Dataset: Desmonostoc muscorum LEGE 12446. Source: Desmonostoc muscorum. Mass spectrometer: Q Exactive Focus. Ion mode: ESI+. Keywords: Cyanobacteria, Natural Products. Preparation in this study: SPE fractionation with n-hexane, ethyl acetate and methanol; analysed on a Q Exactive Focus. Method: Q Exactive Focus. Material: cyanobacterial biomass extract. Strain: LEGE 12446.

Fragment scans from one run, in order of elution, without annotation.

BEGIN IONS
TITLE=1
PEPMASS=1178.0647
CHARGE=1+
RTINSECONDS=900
573.522 21
574.525 4
627.532 100
628.536 22
END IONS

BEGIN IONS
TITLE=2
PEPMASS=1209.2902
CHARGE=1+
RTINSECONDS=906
302.311 1
1194.261 1
1209.290 100
END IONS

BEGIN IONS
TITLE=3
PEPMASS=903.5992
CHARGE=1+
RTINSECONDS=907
324.114 1
351.194 4
398.094 1
459.724 1
551.266 1
624.295 8
625.302 27
625.407 1
626.303 8
723.831 1
835.516 1
843.566 1
892.097 1
903.597 100
END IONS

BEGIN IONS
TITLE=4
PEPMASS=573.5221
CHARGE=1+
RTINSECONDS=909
63.079 6
81.071 9
203.883 7
319.791 7
351.194 15
573.522 100
END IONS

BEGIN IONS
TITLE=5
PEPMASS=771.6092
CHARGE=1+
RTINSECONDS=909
90.977 100
195.003 2
226.952 1
515.421 2
703.600 4
704.602 2
771.603 75
END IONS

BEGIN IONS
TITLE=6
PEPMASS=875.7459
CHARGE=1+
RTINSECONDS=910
581.453 2
591.420 1
593.492 3
594.279 2
594.496 1
595.282 4
595.508 3
596.284 3
596.513 1
597.289 1
597.526 3
598.526 1
723.886 1
875.746 100
END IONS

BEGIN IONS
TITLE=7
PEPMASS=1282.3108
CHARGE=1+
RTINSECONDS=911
627.532 1
1266.278 1
1267.285 1
1268.288 1
1282.311 100
END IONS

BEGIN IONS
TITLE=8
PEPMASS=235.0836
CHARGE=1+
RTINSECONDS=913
57.936 29
72.938 18
72.959 14
74.938 52
84.959 20
92.949 17
102.969 100
104.965 24
104.985 29
114.969 17
116.985 25
117.956 14
132.979 63
150.990 22
END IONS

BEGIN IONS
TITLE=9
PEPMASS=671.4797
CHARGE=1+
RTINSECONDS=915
61.919 2
134.984 2
139.076 2
139.898 2
156.988 2
276.293 2
351.195 2
366.266 2
515.781 2
633.711 2
671.479 100
END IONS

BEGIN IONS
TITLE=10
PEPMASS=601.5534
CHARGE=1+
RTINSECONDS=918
59.948 2
66.950 3
78.044 2
90.977 2
109.102 3
121.163 2
126.976 2
139.980 2
351.194 26
352.198 4
601.552 100
END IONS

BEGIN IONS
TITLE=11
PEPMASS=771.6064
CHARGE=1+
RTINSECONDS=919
90.977 47
93.859 1
153.993 1
195.003 3
211.073 2
226.951 2
236.770 1
311.198 1
515.419 2
541.554 1
703.597 2
704.604 1
723.877 2
771.603 100
END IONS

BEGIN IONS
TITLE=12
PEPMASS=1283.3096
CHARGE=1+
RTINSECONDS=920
1267.275 1
1268.286 1
1283.309 100
END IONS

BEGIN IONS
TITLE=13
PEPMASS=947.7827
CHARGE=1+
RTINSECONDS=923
236.939 1
317.210 1
333.203 28
334.208 3
335.220 1
667.544 1
668.549 1
669.558 11
670.560 3
878.762 1
947.782 100
END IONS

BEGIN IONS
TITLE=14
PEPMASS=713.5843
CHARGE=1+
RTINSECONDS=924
317.209 66
318.212 11
319.224 1
351.194 1
713.584 100
END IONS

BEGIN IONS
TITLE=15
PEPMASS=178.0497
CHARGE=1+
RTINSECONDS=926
57.936 100
59.050 15
59.931 32
74.938 32
75.946 16
76.934 24
88.022 13
91.055 33
104.965 11
116.985 10
117.993 12
118.980 9
135.014 10
136.021 17
END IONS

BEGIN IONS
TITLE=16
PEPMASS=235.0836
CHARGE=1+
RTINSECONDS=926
57.936 32
72.938 18
72.959 16
74.938 57
84.959 21
92.949 21
102.969 100
104.965 29
104.985 30
114.969 18
116.985 30
117.956 15
132.979 68
150.990 24
END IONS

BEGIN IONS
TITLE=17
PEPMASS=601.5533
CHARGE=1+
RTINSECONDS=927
54.028 2
90.963 3
140.919 3
234.761 3
303.308 3
351.193 10
446.303 3
552.665 3
601.552 100
END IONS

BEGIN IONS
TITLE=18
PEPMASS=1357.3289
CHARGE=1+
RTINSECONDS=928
150.815 5
150.912 1
150.926 2
1341.311 1
1342.301 1
1357.328 100
END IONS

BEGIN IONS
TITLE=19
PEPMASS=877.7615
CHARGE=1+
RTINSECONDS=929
215.126 1
261.146 3
262.151 1
317.211 1
583.475 1
593.491 3
594.493 1
595.502 2
597.447 1
597.529 2
598.451 2
599.542 2
600.545 1
877.761 100
END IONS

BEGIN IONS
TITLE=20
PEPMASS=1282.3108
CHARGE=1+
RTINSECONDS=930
1267.292 1
1268.286 1
1282.311 100
END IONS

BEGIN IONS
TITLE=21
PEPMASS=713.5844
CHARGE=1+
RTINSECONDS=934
317.209 81
318.212 12
713.584 100
END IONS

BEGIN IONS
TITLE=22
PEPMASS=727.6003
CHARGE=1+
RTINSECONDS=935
80.951 1
80.956 3
95.086 1
279.228 1
299.062 1
317.178 1
317.209 44
318.212 9
319.224 10
320.230 1
471.323 23
472.327 7
723.815 1
727.599 100
END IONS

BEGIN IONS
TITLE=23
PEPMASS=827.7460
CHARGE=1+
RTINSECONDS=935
81.071 1
90.978 3
91.965 1
91.972 5
92.077 1
92.083 2
158.964 1
543.477 1
571.506 12
572.510 4
691.598 1
758.612 1
759.642 1
827.746 100
END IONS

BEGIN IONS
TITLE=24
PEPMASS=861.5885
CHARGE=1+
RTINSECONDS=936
247.131 3
297.219 2
301.214 4
317.209 9
469.364 3
582.284 17
582.474 1
583.292 43
583.485 75
584.296 10
584.488 21
829.564 4
830.559 2
861.583 100
END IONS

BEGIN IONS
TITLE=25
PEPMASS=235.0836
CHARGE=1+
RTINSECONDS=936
57.936 28
70.959 14
72.938 16
72.959 16
74.938 53
84.959 22
92.949 17
102.969 100
104.965 26
104.985 30
114.969 19
116.985 26
132.979 63
150.990 18
END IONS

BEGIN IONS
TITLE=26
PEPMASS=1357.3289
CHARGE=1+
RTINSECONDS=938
150.815 5
150.912 1
150.926 2
1342.296 1
1343.306 1
1357.328 100
END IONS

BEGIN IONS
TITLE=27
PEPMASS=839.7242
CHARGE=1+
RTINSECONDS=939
64.942 2
90.976 2
225.108 1
583.485 100
584.488 37
771.600 3
772.603 2
839.727 29
END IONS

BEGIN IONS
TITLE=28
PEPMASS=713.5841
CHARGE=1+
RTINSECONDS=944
317.209 92
318.212 14
713.584 100
END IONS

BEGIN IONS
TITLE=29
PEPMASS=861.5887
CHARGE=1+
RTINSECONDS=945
90.977 1
301.214 2
317.210 4
551.264 1
582.283 14
583.196 1
583.291 43
583.485 35
584.295 10
584.488 9
723.883 1
829.560 4
830.561 2
861.584 100
END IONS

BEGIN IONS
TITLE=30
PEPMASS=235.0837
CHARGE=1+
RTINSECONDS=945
57.936 33
70.959 17
72.938 18
72.959 16
74.938 54
84.959 22
92.949 19
102.969 100
104.965 27
104.985 31
114.969 19
116.985 29
132.979 67
150.990 20
END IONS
